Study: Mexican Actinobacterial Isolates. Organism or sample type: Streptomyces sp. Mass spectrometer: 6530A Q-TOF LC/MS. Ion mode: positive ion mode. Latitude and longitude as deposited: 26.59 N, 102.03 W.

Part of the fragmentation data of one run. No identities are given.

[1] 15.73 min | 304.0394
276.0762 999
244.0552 674
298.9723 277
232.0644 142
245.0472 142
299.9619 133
210.0622 109
201.0499 105
277.0756 86
271.9474 85
187.0832 80
242.0325 76
270.9732 61
259.9603 57
283.9836 46
232.1491 44
225.9801 36
260.0670 32
243.2619 32
175.0138 29
296.9235 26

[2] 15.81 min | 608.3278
120.0780 999
174.1202 484
226.0996 396
155.1176 390
249.1616 312
103.0557 311
118.0791 266
313.9874 256
233.1268 222
150.0895 196
566.9921 189
333.9881 117
304.9930 109
314.9761 60
150.1250 50
130.0813 42
173.7859 31
376.2045 30

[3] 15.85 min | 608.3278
120.0794 999
348.2271 188
249.1582 160
277.1507 128
221.1124 116
243.9621 102
491.2504 90
55.0517 76
77.0337 73
174.1270 73
316.9959 66
179.0656 65
88.0347 58
134.0964 53
210.0820 37
187.1024 35
302.9978 25
144.0705 24
259.1613 24
290.9820 21
122.0712 21

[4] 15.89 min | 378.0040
313.9887 999
331.9829 298
129.0564 266
123.1106 207
157.0851 126
298.9471 53
332.9179 52

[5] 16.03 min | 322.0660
243.0518 999
215.1292 700
242.0312 600
274.0561 455
317.9582 409
274.0088 399
145.0499 318
274.9873 162
260.0490 80
257.0623 79
251.7906 50

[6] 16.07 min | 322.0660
242.0261 999
109.0004 587
198.0683 395
215.8289 240
226.0541 229
263.0573 208
293.1547 203
257.0533 156
231.2386 52

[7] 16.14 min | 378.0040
313.9827 999
331.9997 292
316.9641 189
296.9693 104
333.1176 75
185.0827 67
334.0480 61
286.9717 26

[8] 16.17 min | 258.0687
92.0493 999
243.0523 667
210.0530 585
182.0671 428
83.0831 196
242.0334 162
58.0681 131

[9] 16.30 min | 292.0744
260.0441 999
184.0719 696
212.0794 360
213.0744 92
260.2276 62
215.0249 42
79.0493 37
212.2406 37

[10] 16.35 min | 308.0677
216.0276 999
105.0676 872
275.0497 651
157.0702 347
188.0265 258
185.0655 220
305.9570 220
231.0512 204
179.0661 111
201.0331 107
145.0567 97
218.0912 39

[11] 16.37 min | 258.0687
258.0720 999
243.0464 814
198.0723 301
169.0622 253
226.0518 249
242.0305 248
210.0602 229
216.0349 213
107.0922 177
187.0255 168
182.0626 166
231.0498 146
171.0483 146
123.1219 145
212.8884 140
214.0023 109
61.0172 87
212.0728 76
216.0704 63
243.1644 62

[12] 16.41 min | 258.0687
258.0710 999
231.0559 587
243.0466 402
210.0614 219
197.0486 179
215.0544 134
162.0313 85
226.0471 75
228.0238 71
211.0279 53
199.0691 53
185.9253 49
211.0550 48
169.7960 47
198.0737 35
170.1585 31
243.1530 29
211.8852 24

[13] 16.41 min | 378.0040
331.9912 999
313.9849 250
278.0650 181
298.9702 136
259.9492 86
257.9528 65
322.1438 62
332.3627 40

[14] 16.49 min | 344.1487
151.0691 999
255.7716 789
177.0622 665
79.0549 554
70.0630 188
153.1058 188

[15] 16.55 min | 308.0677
109.0626 999
275.0272 366
278.0816 212
95.0224 212
132.0325 125
216.0474 84
260.8909 80

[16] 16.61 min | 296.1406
120.0812 999
154.0687 483
130.0653 337
268.1367 206
296.1418 145
205.0833 125
182.0528 117
131.0697 116
143.0709 109
71.0886 57
129.0751 51
223.1155 48
171.0915 42
117.0662 39
222.1173 31
243.0274 28
121.0767 27
158.0526 21

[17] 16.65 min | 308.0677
130.0542 999
216.0306 484
275.0492 440
110.0970 380
275.9665 349
147.0389 311
260.0204 300
302.9276 236
189.0168 116
280.9406 104
146.0535 92

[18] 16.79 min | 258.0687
210.0632 999
212.0768 284
243.0357 170
231.0677 165
226.0476 145
123.1130 143
199.0462 135
215.0482 116
182.0619 53
241.8432 25

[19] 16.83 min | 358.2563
102.0932 999
67.0536 636
123.1160 418
358.2568 147

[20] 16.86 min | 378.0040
313.9758 999
266.9969 352
285.9620 347
298.9571 327
262.9930 297
252.0049 281
331.9814 259
255.0597 124

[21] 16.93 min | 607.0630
506.0166 999
317.0070 630
317.9989 403
289.9927 185
255.9993 158
331.9597 158
458.0208 145
598.3040 131
449.1429 131
281.1051 126
271.7621 118
313.0358 111
205.1510 105
303.9553 104
70.0607 88
301.9879 85
314.0019 69
443.9953 53
520.0510 35

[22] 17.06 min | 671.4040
185.1296 999
199.1080 696
256.1690 558
237.1600 531
209.1535 471
253.1932 388
86.0960 245
254.1166 197
295.2453 127
155.0733 110
157.1303 98
366.2743 98
269.9894 91
237.2138 61

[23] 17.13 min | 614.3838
86.0937 999
185.1267 752
298.2084 432
157.1253 319
199.1792 294
239.1425 273
156.0981 212
256.1577 208
227.1684 193
366.1938 149
107.0796 122
381.2472 103
572.3900 88
400.9864 68
369.2283 65
326.3736 49
225.1923 41
316.1816 36

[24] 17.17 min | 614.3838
86.0952 999
185.1275 745
281.1815 463
157.1333 342
411.2786 329
197.1267 323
298.2094 172
290.0578 156
423.2843 152
383.2976 119
494.1835 107
341.2626 67
199.1754 60
211.1384 47
197.1737 46
254.8394 34

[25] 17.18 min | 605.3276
203.1367 999
189.0608 356
300.1847 265
70.0625 128
100.0364 85
267.9183 79
282.0189 69

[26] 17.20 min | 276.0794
210.0625 999
231.0634 944
258.0768 505
170.0758 392
117.0574 303
188.0375 302
182.0675 285
242.0310 250
244.0488 229
212.0710 205
242.0694 202
185.0642 197
243.0411 170
225.0343 168
212.0172 161
226.0343 160
141.0519 156
156.0626 144
213.0786 130
209.1527 82
216.0331 81
162.0287 77
215.9380 67
202.0801 64
182.9626 61
141.0808 58
198.0575 50
229.0303 46

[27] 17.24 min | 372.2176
200.0114 999
84.0817 399
216.1195 193
73.0481 136
280.0088 83
99.0398 77
102.0938 68
200.1268 61
126.0919 42
202.1018 40
162.0173 40
86.1011 34
200.1797 30

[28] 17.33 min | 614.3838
86.0978 999
185.1280 362
157.1271 320
298.2089 187
199.1803 134
225.1913 82
185.2255 79
298.9384 55
227.1684 44
183.1414 38
270.2031 38
200.1033 32
73.0216 32
253.1860 30
297.8289 26

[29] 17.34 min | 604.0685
86.1016 999
313.9626 741
297.9791 529
285.9934 280
341.9923 280
256.9807 234
498.0318 233
102.0919 174
330.0000 173
428.0566 169
183.0036 130
332.0090 112
251.0732 107
272.3098 103
364.6982 95
226.9979 90
504.0199 90
547.4031 78
425.9944 75
317.3420 71
503.0170 71
70.0485 70
326.1533 69
386.8807 63
328.8814 62
315.3120 52
531.0175 52
342.7911 52

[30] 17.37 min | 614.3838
86.0952 999
253.1852 381
185.1301 336
157.1324 316
204.0943 202
298.1984 164
102.0401 88
154.1545 88
55.0508 86
225.1871 76
211.1366 54
341.2576 36
199.9379 33
225.0378 26
199.1711 24
579.4406 24

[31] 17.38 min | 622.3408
120.0790 999
247.0957 297
91.0504 244
72.0874 143
243.1087 96
157.1151 91
79.9641 75
263.1825 68
249.1585 64

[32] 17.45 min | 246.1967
246.1948 999
231.0318 824
69.0653 639
106.0357 477
202.0923 379
230.0272 345
175.0208 343
168.0510 287
57.0695 179
156.0911 114
168.0970 71

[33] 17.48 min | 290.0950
244.0538 999
133.0124 263
99.0487 222
244.2938 111
176.0126 103

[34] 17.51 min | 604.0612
313.9994 999
341.9987 272
316.9988 266
199.0697 211
453.9787 187
457.0352 151
271.9598 139
331.9684 102
347.0067 92
301.9751 86
355.0412 78
516.8929 78
242.9621 77
342.6523 68
547.0433 68
258.0657 58
309.9657 53
503.0629 52
255.9833 48
456.2706 44
266.9726 37
87.0090 32
298.9930 28
547.6155 28
344.0660 28
289.0099 27
124.9671 24

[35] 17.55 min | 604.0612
313.9957 999
341.9911 998
547.0604 838
89.0573 526
285.9615 385
296.9564 356
271.9617 277
96.0917 218
503.0187 197
297.3424 171
268.9719 170
511.0898 162
270.9649 156
280.9768 118
329.9902 104
503.0817 95
500.9720 90
548.3976 85
315.9921 80
407.0436 68
549.8577 60
329.7501 57
284.9689 53

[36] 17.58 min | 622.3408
120.0782 999
249.1587 163
144.0966 90
72.0781 75
215.1108 47
247.1376 41

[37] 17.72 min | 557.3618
86.0968 999
185.1268 510
157.1318 260
298.2180 146
162.0529 142
256.1620 95
253.1884 88
227.1812 73
294.9267 59
131.9854 54
195.1106 38
211.1425 35
70.0643 33
280.1945 23
212.1529 21
250.8437 21

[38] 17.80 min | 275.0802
275.0836 999
115.0529 945
210.0542 459
231.0497 435
215.0760 318
81.0683 300
216.0662 293
244.7580 97
245.0679 96
57.0754 88
216.0308 48

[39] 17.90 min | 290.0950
244.0505 999
258.0592 305
228.1161 240
231.0465 191
188.0337 127
247.0488 38

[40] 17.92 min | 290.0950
244.0580 999
124.1212 307
157.0751 262
165.0503 218
249.0152 218
258.0721 132
170.0793 108
113.1057 102
202.9800 93
124.1675 68

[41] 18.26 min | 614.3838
86.0978 999
186.0855 609
199.1788 367
271.1682 296
299.1605 244
228.1301 221
254.1476 193
297.1993 166
183.1094 145
57.0659 121
157.1314 113
158.0965 86
369.1681 82
255.0737 74
245.1503 55
340.1041 54
271.3192 27

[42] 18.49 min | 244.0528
244.0519 999
107.0854 309
229.0277 298
69.0665 205
191.1450 136
93.0700 129
123.1148 109
55.0559 71
121.0965 62
97.0262 55
109.0991 38
200.0290 34
121.0582 24
229.9531 20
229.2602 14
201.0289 10

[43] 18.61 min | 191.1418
131.0784 999
110.9722 485
117.0686 426
131.1220 167

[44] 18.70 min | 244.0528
244.0537 999
189.0413 109
201.0296 91
229.0258 80
79.0527 20

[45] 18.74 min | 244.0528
244.0494 999
229.0374 491
192.3235 35

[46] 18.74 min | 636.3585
86.0969 999
120.0799 646
212.0833 634
132.1001 541
281.1103 358
72.0770 309
565.3265 217

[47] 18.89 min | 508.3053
121.0619 999
89.0593 657
93.0696 585
119.0417 281
432.0481 58

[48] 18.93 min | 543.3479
86.0962 999
254.1400 221
141.0577 173
271.1692 101
124.9607 43
116.9903 39

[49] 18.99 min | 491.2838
121.0652 999
77.0355 480
266.0988 256
89.0619 215
165.0846 207
229.8789 108

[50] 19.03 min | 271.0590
85.1034 999
184.0913 491
119.0844 364
135.1128 294
123.1092 207
229.9372 162
243.0647 146

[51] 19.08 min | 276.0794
242.0272 999
215.0443 934
71.0542 837
200.0302 786
160.1156 759
172.0611 729
244.0549 588
210.0636 554
258.0595 278
215.0947 152
175.0047 152
131.1033 152
242.1011 106
